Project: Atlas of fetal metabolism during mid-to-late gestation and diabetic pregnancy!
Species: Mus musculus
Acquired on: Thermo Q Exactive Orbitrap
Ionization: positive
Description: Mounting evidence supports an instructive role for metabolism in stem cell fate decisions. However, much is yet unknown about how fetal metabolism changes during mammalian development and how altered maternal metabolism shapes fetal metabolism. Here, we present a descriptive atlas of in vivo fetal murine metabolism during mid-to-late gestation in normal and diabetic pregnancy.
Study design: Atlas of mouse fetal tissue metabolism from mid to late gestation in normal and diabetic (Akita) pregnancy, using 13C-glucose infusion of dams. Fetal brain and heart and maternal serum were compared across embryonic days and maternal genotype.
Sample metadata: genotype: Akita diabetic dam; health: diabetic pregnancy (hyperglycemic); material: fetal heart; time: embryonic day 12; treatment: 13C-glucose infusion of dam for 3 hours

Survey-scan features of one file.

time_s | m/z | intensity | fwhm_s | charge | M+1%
156 | 425.1573 | 4.3e4 | 43 | - | -
159 | 309.3261 | 1.2e5 | 49 | - | -
159 | 170.0926 | 7.9e4 | 40 | - | -
159 | 197.0576 | 6.2e4 | 40 | - | -
159 | 280.3115 | 5.7e4 | 40 | - | -
159 | 314.3246 | 4.4e4 | 43 | - | -
159 | 226.1286 | 4.4e4 | 49 | - | -
159 | 330.1702 | 4.1e4 | 94 | - | -
162 | 210.1102 | 1.2e5 | 55 | - | -
162 | 245.0997 | 1.1e5 | 40 | - | -
162 | 148.0969 | 1.0e5 | 28 | - | -
162 | 383.3268 | 7.9e4 | 67 | - | -
162 | 282.3463 | 7.9e4 | 40 | - | -
166 | 210.0797 | 1.3e5 | 46 | - | -
166 | 176.1283 | 1.3e5 | 37 | - | -
166 | 380.0872 | 1.2e5 | 56 | - | -
166 | 175.0504 | 1.1e5 | 31 | - | -
166 | 250.0937 | 8.5e4 | 28 | - | -
166 | 283.3311 | 7.1e4 | 37 | - | -
166 | 282.2363 | 6.5e4 | 46 | - | -
166 | 166.1075 | 6.4e4 | 40 | - | -
166 | 212.0845 | 5.2e4 | 31 | - | -
166 | 259.1289 | 4.4e4 | 28 | - | -
169 | 262.0242 | 1.3e5 | 37 | - | -
169 | 148.1333 | 9.2e4 | 34 | - | -
169 | 124.1124 | 3.7e4 | 13 | - | -
169 | 147.0765 | 3.2e4 | 31 | - | -
172 | 286.1035 | 6.0e4 | 37 | - | -
172 | 125.0712 | 5.7e4 | 272 | - | -
172 | 434.7802 | 4.9e4 | 19 | - | -
172 | 138.0550 | 4.6e4 | 53 | - | -
172 | 224.1857 | 3.1e4 | 136 | - | -
175 | 158.0813 | 1.9e5 | 65 | - | -
175 | 139.0503 | 1.6e5 | 53 | - | -
175 | 245.1497 | 4.8e4 | 88 | - | -
175 | 638.3087 | 4.5e4 | 25 | - | -
175 | 196.1181 | 4.2e4 | 37 | - | -
175 | 769.5601 | 4.0e4 | 40 | - | -
175 | 740.5223 | 3.8e4 | 31 | - | -
175 | 295.1958 | 3.5e4 | 22 | - | -
175 | 318.1539 | 3.3e4 | 40 | - | -
178 | 590.3608 | 1.8e5 | 64 | 1 | 39
178 | 168.0657 | 1.6e5 | 34 | - | -
178 | 281.2954 | 1.3e5 | 46 | - | -
178 | 254.1601 | 4.5e4 | 40 | - | -
178 | 455.3342 | 3.8e4 | 34 | - | -
178 | 836.5441 | 3.4e4 | 28 | - | -
181 | 282.2113 | 9.0e4 | 12 | - | -
181 | 280.2797 | 6.7e4 | 18 | - | -
181 | 212.1051 | 5.1e4 | 40 | - | -
181 | 360.3191 | 3.8e4 | 24 | - | -
181 | 121.0399 | 3.6e4 | 31 | - | -
181 | 81.6182 | 3.1e4 | 15 | - | -
181 | 567.5735 | 2.5e4 | 18 | - | -
184 | 174.1126 | 1.8e5 | 63 | - | -
184 | 400.2442 | 1.2e5 | 232 | - | -
184 | 168.1021 | 9.1e4 | 40 | - | -
184 | 240.1019 | 7.7e4 | 40 | - | -
184 | 283.2987 | 7.6e4 | 18 | - | -
184 | 179.1020 | 4.8e4 | 40 | - | -
184 | 467.1791 | 3.9e4 | 12 | - | -
184 | 228.2688 | 3.6e4 | 53 | - | -
184 | 430.2035 | 3.4e4 | 21 | - | -
184 | 154.0445 | 3.3e4 | 44 | - | -
184 | 151.0616 | 3.1e4 | 34 | - | -
187 | 178.1075 | 1.9e5 | 40 | - | -
187 | 282.4045 | 1.6e5 | 12 | - | -
187 | 140.0343 | 1.3e5 | 37 | - | -
187 | 124.0396 | 1.1e5 | 46 | - | -
187 | 282.1498 | 1.0e5 | 15 | - | -
187 | 189.1236 | 6.6e4 | 59 | - | -
187 | 317.2881 | 3.9e4 | 15 | - | -
187 | 280.2509 | 3.8e4 | 34 | - | -
187 | 203.1028 | 3.7e4 | 50 | - | -
187 | 404.1789 | 3.6e4 | 12 | - | -
187 | 163.0503 | 3.4e4 | 46 | - | -
187 | 544.3401 | 2.7e4 | 19 | - | -
190 | 219.0186 | 1.3e5 | 47 | - | -
190 | 282.2439 | 7.8e4 | 16 | - | -
190 | 383.2175 | 6.4e4 | 221 | - | -
190 | 283.1038 | 5.2e4 | 40 | - | -
190 | 169.1224 | 2.9e4 | 48 | - | -
193 | 208.1182 | 1.2e5 | 46 | - | -
193 | 317.1493 | 7.4e4 | 59 | - | -
193 | 245.1132 | 7.3e4 | 37 | - | -
193 | 282.2151 | 7.0e4 | 12 | - | -
193 | 219.1342 | 5.5e4 | 46 | - | -
193 | 180.1021 | 5.5e4 | 51 | - | -
193 | 232.1180 | 4.8e4 | 53 | - | -
193 | 111.0557 | 4.3e4 | 260 | - | -
193 | 238.0934 | 3.5e4 | 28 | - | -
193 | 236.0451 | 3.3e4 | 34 | - | -
193 | 312.1302 | 3.0e4 | 37 | - | -
193 | 251.1856 | 2.7e4 | 16 | - | -
196 | 170.0813 | 2.2e5 | 53 | - | -
196 | 216.1596 | 1.4e5 | 53 | - | -
196 | 150.1126 | 1.4e5 | 40 | - | -
196 | 271.2744 | 8.3e4 | 50 | - | -
196 | 372.3108 | 3.7e4 | 19 | - | -
196 | 360.2017 | 3.1e4 | 16 | - | -
